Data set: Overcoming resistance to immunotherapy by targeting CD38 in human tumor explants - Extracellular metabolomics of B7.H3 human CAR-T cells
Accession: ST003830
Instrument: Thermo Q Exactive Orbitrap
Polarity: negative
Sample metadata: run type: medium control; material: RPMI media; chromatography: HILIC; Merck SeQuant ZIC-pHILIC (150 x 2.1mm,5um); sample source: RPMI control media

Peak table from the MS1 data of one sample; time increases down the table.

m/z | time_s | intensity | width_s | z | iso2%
631.253 | 117 | 1.8e6 | 7 | - | -
329.233 | 117 | 1.5e6 | 13 | - | -
385.075 | 117 | 1.2e6 | 8 | - | -
185.118 | 117 | 7.5e5 | 8 | - | -
483.169 | 118 | 2.5e6 | 9 | - | -
249.032 | 118 | 2.3e6 | 9 | - | -
351.184 | 118 | 1.1e6 | 7 | - | -
192.018 | 119 | 1.3e6 | 11 | - | -
227.038 | 119 | 1.2e6 | 9 | - | -
289.087 | 119 | 1.2e6 | 11 | - | -
333.251 | 119 | 1.1e6 | 9 | - | -
507.055 | 119 | 1.1e6 | 9 | - | -
329.648 | 119 | 8.3e5 | 13 | - | -
356.076 | 120 | 1.5e6 | 14 | - | -
369.068 | 120 | 1.1e6 | 11 | - | -
659.283 | 120 | 9.5e5 | 11 | - | -
433.016 | 120 | 8.6e5 | 9 | - | -
396.087 | 120 | 8.1e5 | 15 | - | -
99.986 | 120 | 8.0e5 | 10 | - | -
431.067 | 120 | 6.7e5 | 8 | - | -
74.356 | 120 | 6.0e5 | 6 | - | -
72.277 | 120 | 5.2e5 | 9 | - | -
83.274 | 121 | 2.4e6 | 9 | - | -
74.005 | 121 | 2.1e6 | 10 | - | -
74.246 | 121 | 1.8e6 | 8 | - | -
149.043 | 121 | 1.7e6 | 9 | - | -
158.028 | 121 | 1.3e6 | 8 | - | -
74.245 | 121 | 1.2e6 | 8 | - | -
151.040 | 121 | 1.1e6 | 7 | - | -
705.149 | 121 | 1.1e6 | 8 | - | -
433.047 | 121 | 8.4e5 | 15 | - | -
76.002 | 121 | 6.6e5 | 9 | - | -
71.991 | 121 | 6.2e5 | 6 | - | -
91.739 | 121 | 5.8e5 | 10 | - | -
80.965 | 121 | 5.8e5 | 16 | - | -
167.038 | 121 | 5.0e5 | 14 | - | -
228.126 | 123 | 1.8e6 | 13 | - | -
174.038 | 123 | 1.2e6 | 11 | - | -
155.107 | 123 | 1.2e6 | 10 | - | -
72.999 | 123 | 1.2e6 | 6 | - | -
199.006 | 124 | 2.9e6 | 7 | - | -
192.033 | 124 | 2.1e6 | 3 | - | -
333.256 | 124 | 1.4e6 | 10 | - | -
229.017 | 124 | 9.8e5 | 7 | - | -
365.215 | 124 | 8.7e5 | 8 | - | -
782.408 | 124 | 8.0e5 | 3 | - | -
544.178 | 124 | 6.6e5 | 13 | - | -
323.107 | 125 | 2.1e6 | 14 | - | -
190.033 | 125 | 1.7e6 | 9 | - | -
144.111 | 125 | 1.5e6 | 10 | - | -
208.043 | 125 | 1.1e6 | 11 | - | -
663.192 | 125 | 5.7e5 | 5 | - | -
287.085 | 126 | 1.4e6 | 8 | - | -
233.092 | 126 | 1.1e6 | 7 | - | -
177.030 | 126 | 7.9e5 | 8 | - | -
281.560 | 126 | 7.5e5 | 9 | - | -
170.073 | 126 | 6.5e5 | 7 | - | -
140.071 | 126 | 5.3e5 | 7 | - | -
185.097 | 127 | 2.8e6 | 7 | - | -
329.094 | 127 | 8.1e5 | 6 | - | -
317.212 | 127 | 4.8e5 | 7 | - | -
180.030 | 127 | 3.6e5 | 8 | - | -
514.283 | 128 | 2.8e6 | 9 | 1 | -
347.243 | 128 | 1.7e6 | 8 | 1 | -
521.105 | 128 | 1.5e6 | 6 | 1 | -
319.228 | 128 | 1.0e6 | 7 | - | -
142.100 | 128 | 9.6e5 | 6 | - | -
495.125 | 128 | 9.2e5 | 5 | - | -
188.006 | 128 | 8.1e5 | 8 | - | -
373.084 | 128 | 8.1e5 | 16 | - | -
395.066 | 128 | 7.7e5 | 7 | - | -
582.341 | 128 | 4.2e5 | 8 | - | -
185.118 | 128 | 3.9e5 | 7 | - | -
335.222 | 128 | 3.9e5 | 10 | - | -
107.050 | 129 | 2.3e6 | 7 | 1 | -
171.102 | 129 | 2.0e6 | 13 | - | -
135.056 | 129 | 1.5e6 | 3 | - | -
319.075 | 129 | 1.4e6 | 7 | - | -
242.012 | 129 | 8.0e5 | 7 | - | -
263.627 | 129 | 7.5e5 | 7 | - | -
269.139 | 129 | 4.4e5 | 6 | - | -
171.067 | 129 | 4.2e5 | 10 | - | -
285.206 | 129 | 4.2e5 | 7 | - | -
291.134 | 129 | 3.9e5 | 6 | - | -
134.036 | 129 | 3.3e5 | 9 | - | -
209.008 | 129 | 3.0e5 | 10 | - | -
349.086 | 131 | 2.1e6 | 11 | - | -
301.121 | 131 | 1.7e6 | 10 | 1 | -
300.157 | 131 | 1.2e6 | 7 | 2 | -
215.110 | 131 | 1.1e6 | 6 | - | -
141.092 | 131 | 8.9e5 | 8 | - | -
199.769 | 131 | 7.0e5 | 6 | - | -
431.228 | 131 | 7.0e5 | 5 | - | -
145.052 | 131 | 6.9e5 | 7 | - | -
159.102 | 131 | 6.6e5 | 7 | - | -
228.160 | 131 | 6.0e5 | 6 | - | -
190.050 | 131 | 5.3e5 | 6 | - | -
221.154 | 131 | 5.2e5 | 7 | - | -
360.239 | 131 | 5.1e5 | 5 | - | -
537.100 | 131 | 4.7e5 | 3 | - | -
